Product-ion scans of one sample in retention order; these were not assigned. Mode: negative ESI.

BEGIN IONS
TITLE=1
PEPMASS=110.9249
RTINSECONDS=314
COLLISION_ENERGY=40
110.9248 999
80.4974 66
END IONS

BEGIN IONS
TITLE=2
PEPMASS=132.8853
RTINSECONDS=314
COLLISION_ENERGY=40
132.8853 999
92.0237 43
99.9247 24
END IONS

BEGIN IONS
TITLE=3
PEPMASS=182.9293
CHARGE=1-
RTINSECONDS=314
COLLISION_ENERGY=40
61.9872 999
182.9293 514
END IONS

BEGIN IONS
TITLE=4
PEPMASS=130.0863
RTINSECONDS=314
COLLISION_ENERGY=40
130.0864 999
102.9880 329
86.9921 88
END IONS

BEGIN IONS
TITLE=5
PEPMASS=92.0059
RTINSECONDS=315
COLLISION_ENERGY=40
51.4803 999
72.0954 992
END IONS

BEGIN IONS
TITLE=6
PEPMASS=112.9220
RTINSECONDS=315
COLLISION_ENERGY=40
112.9221 999
102.9870 120
68.9949 80
80.0831 66
END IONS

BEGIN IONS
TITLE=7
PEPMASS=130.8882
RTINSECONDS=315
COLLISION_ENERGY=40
130.8882 999
102.9867 36
85.0651 8
END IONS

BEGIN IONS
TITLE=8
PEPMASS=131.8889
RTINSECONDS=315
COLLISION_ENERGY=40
131.8885 999
115.9206 105
END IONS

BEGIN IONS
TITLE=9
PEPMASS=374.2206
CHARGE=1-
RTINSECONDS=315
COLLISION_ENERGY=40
374.2234 999
155.9119 519
303.0751 473
71.0786 400
END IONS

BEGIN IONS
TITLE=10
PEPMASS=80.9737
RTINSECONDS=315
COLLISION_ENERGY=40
64.4664 999
END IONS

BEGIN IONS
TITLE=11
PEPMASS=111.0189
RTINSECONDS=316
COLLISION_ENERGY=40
111.0188 999
68.9950 137
51.9195 128
END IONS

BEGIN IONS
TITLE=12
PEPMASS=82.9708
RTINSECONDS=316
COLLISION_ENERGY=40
60.8641 999
60.2583 998
END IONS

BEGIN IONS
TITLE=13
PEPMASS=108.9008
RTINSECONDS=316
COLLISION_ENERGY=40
108.8999 999
END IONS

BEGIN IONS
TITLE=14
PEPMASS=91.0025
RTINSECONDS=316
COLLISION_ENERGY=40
64.6968 999
END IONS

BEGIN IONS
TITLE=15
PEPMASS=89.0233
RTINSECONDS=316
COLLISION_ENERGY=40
89.0232 999
87.0075 26
71.0131 17
80.0678 9
END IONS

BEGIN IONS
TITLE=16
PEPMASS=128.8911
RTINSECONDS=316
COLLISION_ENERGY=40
128.8911 999
102.9876 22
61.9872 8
70.9129 7
END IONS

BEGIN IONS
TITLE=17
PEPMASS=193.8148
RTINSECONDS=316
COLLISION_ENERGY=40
160.8412 999
158.8459 97
61.9872 51
END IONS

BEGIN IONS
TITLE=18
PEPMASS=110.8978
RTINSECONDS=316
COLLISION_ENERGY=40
110.8985 999
80.1106 371
END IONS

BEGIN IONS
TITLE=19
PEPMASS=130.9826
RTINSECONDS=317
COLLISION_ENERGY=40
102.9875 999
80.1100 342
END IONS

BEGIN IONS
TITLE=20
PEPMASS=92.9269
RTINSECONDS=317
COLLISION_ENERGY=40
92.9270 999
END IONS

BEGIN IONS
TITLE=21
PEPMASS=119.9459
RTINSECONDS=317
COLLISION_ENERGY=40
61.9872 999
92.9588 532
93.9579 76
76.9638 53
END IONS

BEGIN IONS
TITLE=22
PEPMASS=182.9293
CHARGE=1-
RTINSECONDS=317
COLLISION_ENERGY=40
61.9872 999
182.9293 524
END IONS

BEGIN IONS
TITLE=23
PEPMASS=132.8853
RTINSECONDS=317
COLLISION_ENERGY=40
132.8851 999
99.9243 26
115.9192 25
92.0240 23
88.9707 20
71.0840 16
END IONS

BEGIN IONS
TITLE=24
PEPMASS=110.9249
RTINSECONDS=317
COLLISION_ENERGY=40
110.9250 999
81.9936 73
68.9948 59
END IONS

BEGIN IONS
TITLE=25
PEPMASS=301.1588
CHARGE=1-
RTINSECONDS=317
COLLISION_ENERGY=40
128.8908 999
130.8875 764
301.1575 619
57.5723 154
END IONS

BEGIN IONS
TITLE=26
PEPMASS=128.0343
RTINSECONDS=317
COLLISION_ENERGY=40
128.0344 999
103.8762 141
END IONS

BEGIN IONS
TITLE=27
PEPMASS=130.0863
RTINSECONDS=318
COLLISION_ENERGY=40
130.0864 999
102.9879 343
END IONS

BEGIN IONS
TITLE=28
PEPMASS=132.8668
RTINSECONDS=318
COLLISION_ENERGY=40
132.8662 999
92.0245 122
99.9246 68
115.9199 64
80.0867 63
58.9208 48
66.9377 47
END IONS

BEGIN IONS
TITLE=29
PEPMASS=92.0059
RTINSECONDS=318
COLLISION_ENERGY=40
61.2428 999
51.6454 904
88.3510 862
77.4409 830
79.2172 826
68.1815 815
56.0177 799
53.5171 792
73.1552 791
87.2349 791
64.8602 778
79.3890 763
58.4612 739
88.5976 728
56.9997 678
60.5008 664
68.1931 655
END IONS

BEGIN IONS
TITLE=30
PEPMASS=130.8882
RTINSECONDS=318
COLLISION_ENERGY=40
130.8881 999
102.9872 33
70.9352 6
END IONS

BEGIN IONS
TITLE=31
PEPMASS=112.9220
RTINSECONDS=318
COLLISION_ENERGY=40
112.9221 999
102.9863 152
68.9944 87
86.9921 83
END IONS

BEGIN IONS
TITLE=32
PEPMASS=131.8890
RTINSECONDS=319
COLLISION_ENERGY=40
131.8890 999
115.9192 74
59.9776 58
103.9887 50
END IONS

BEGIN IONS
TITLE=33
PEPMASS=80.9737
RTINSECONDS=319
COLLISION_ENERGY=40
52.0151 999
END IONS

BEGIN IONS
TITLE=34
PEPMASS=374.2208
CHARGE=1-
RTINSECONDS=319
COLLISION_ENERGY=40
374.2165 999
80.1679 571
244.3552 472
56.3117 430
124.6703 412
68.3266 400
120.0164 397
119.3657 377
END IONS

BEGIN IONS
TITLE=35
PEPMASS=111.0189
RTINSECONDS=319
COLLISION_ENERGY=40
111.0189 999
82.9746 154
END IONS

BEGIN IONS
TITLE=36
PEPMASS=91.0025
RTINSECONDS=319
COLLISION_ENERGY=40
77.3291 999
85.0724 964
END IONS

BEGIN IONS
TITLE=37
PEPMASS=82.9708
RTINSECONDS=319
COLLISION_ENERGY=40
57.9783 999
70.2176 993
53.8405 893
65.4045 891
51.4248 870
61.1362 863
65.7298 839
56.9512 834
75.8544 824
61.3870 777
54.5222 735
62.7259 684
END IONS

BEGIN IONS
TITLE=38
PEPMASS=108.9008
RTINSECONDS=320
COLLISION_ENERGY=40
108.9010 999
59.4993 407
87.2145 388
END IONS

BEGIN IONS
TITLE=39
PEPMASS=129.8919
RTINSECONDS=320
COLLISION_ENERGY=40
129.8916 999
102.9875 271
END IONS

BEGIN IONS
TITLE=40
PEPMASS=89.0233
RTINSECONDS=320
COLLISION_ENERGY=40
89.0233 999
71.0123 30
87.0067 23
END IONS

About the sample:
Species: Homo sapiens
MS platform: Thermo Q Exactive HF-X Orbitrap
Method: negative ion mode
Genotype: non-targeting control shRNA
Material: gastric cancer cells
Strain: SNU-668 Erastin-resistant
Sample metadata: treatment: Control; sample source: NC2
Title: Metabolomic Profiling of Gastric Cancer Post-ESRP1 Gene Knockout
